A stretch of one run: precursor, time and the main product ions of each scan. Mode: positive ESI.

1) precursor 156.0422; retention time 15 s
58.0655 6
74.0966 171
75.0998 10
80.9478 9
96.9217 22
96.9685 13
98.9188 26
110.0712 67
112.0522 14
130.0629 122
131.0665 7
140.1434 8
156.0420 999

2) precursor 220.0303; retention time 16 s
62.9819 38
80.9478 113
82.9449 749
83.0225 34
90.9765 699
91.9800 42
104.1069 154
104.9932 27
120.0032 47
159.0506 103
160.0343 190
162.0500 999
163.0535 59
164.0292 164
177.0611 112
203.0529 198

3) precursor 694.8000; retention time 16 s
80.9479 616
82.9449 209
96.9217 752
98.9189 296
112.8956 999
114.8930 395
150.9787 72
160.0362 51
162.0522 68
191.0429 104
196.8653 91
198.8651 66
203.0556 68
206.8947 89
207.0148 90
208.8940 69
216.9251 63
256.8236 79
269.0524 66
272.7977 67
337.0609 226
359.0435 300
403.0072 570
404.0190 82
460.9656 207
462.9649 110
518.9354 60
520.9352 68

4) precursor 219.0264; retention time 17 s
60.0811 43
62.9826 26
72.0815 27
80.9479 156
82.9449 999
83.0223 26
84.0816 32
85.0284 397
86.0325 31
90.9765 321
98.9200 72
100.9178 31
130.0513 23
144.1037 119
159.0524 82
159.0670 72
160.0346 113
162.0499 861
172.9525 65
174.0218 71
177.0610 90
200.1311 39
203.0534 108
219.0266 69

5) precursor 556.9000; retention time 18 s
80.9479 255
82.9448 106
96.9217 153
98.9188 65
112.8956 69
114.8930 43
135.0028 33
138.9082 26
140.9053 22
164.9319 21
191.0430 38
196.8682 43
198.8622 46
207.0141 50
254.8235 30
256.8246 46
258.8171 31
315.0845 54
375.0186 21
381.0221 39
403.0073 999
404.0104 148
405.0208 26
460.9660 233
461.9681 54
462.9634 160
518.9246 29
520.9222 72

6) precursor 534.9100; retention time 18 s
80.9479 72
96.9217 186
98.9187 65
112.8957 248
114.8932 92
180.9064 29
199.9935 35
315.0799 53
354.0352 27
359.0454 67
381.0253 186
402.9323 28
402.9582 45
403.0073 999
404.0100 104
405.0191 35
418.9823 74
460.9660 351
461.9701 60
462.9632 224
476.9410 57
500.9926 38

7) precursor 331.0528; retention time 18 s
56.9652 58
80.9479 85
82.9449 64
96.9217 166
98.9189 77
125.1085 20
135.0042 12
144.0348 16
164.0255 19
164.9306 36
170.9454 12
180.9060 16
181.0673 29
199.0756 52
203.0550 19
211.0720 16
217.0895 21
225.0545 106
234.9850 20
243.0648 117
244.0715 17
245.0487 12
261.0755 24
269.0439 64
287.0541 169
288.0621 18
305.0642 60
331.0528 999

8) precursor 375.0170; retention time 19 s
80.9479 363
82.9449 47
112.8970 14
135.0028 105
140.9050 16
154.9707 17
164.9318 16
196.8650 38
198.8647 18
205.9739 10
212.9750 17
215.9672 12
280.9660 12
285.0213 85
287.0574 7
303.0313 71
317.0161 15
329.0127 11
331.0223 10
357.0129 16
375.0164 999

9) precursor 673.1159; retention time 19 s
132.0033 26
138.0528 21
199.9906 82
203.0768 44
204.0243 97
221.0868 20
247.0658 37
279.0555 52
315.0787 699
316.0822 98
337.0612 999
338.0642 127
339.0669 20
359.0439 37
381.0253 364
382.0284 51
673.1160 52

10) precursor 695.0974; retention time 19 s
96.9225 32
112.8955 62
132.0046 41
138.0543 41
175.0480 27
182.0449 33
199.9936 87
203.0773 39
204.0240 132
233.0536 26
247.0694 26
255.0324 38
269.0474 233
279.0556 43
287.0579 96
301.0374 61
315.0250 24
315.0792 617
316.0834 72
337.0610 594
338.0642 71
358.9807 32
359.0432 999
360.0469 132
381.0313 34
403.0074 279
404.0092 41
695.0958 139

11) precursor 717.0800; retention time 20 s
96.9224 40
112.8968 113
114.8941 26
132.0043 67
138.0540 26
146.0201 33
175.0463 28
199.9907 317
203.0550 41
203.0766 158
204.0240 154
255.0364 76
269.0485 155
287.0606 28
301.0395 29
315.0452 42
315.0791 999
316.0879 84
317.0889 26
323.0231 38
331.0577 40
337.0656 182
353.0387 25
359.0435 525
381.0253 603
382.0348 39
403.0081 265
717.0882 94

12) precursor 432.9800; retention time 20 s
80.9479 40
135.0029 42
140.0700 31
204.0248 48
315.0786 117
337.0610 470
359.0424 51
375.0244 23
396.9987 999
398.0021 98
398.9984 62

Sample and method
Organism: Homo sapiens
Acquired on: Q Exactive
Study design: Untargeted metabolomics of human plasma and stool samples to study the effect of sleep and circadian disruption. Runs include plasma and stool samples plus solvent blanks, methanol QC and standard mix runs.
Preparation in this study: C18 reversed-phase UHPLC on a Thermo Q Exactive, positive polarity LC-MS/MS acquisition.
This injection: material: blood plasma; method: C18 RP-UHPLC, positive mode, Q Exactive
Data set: ONR HumanStudy
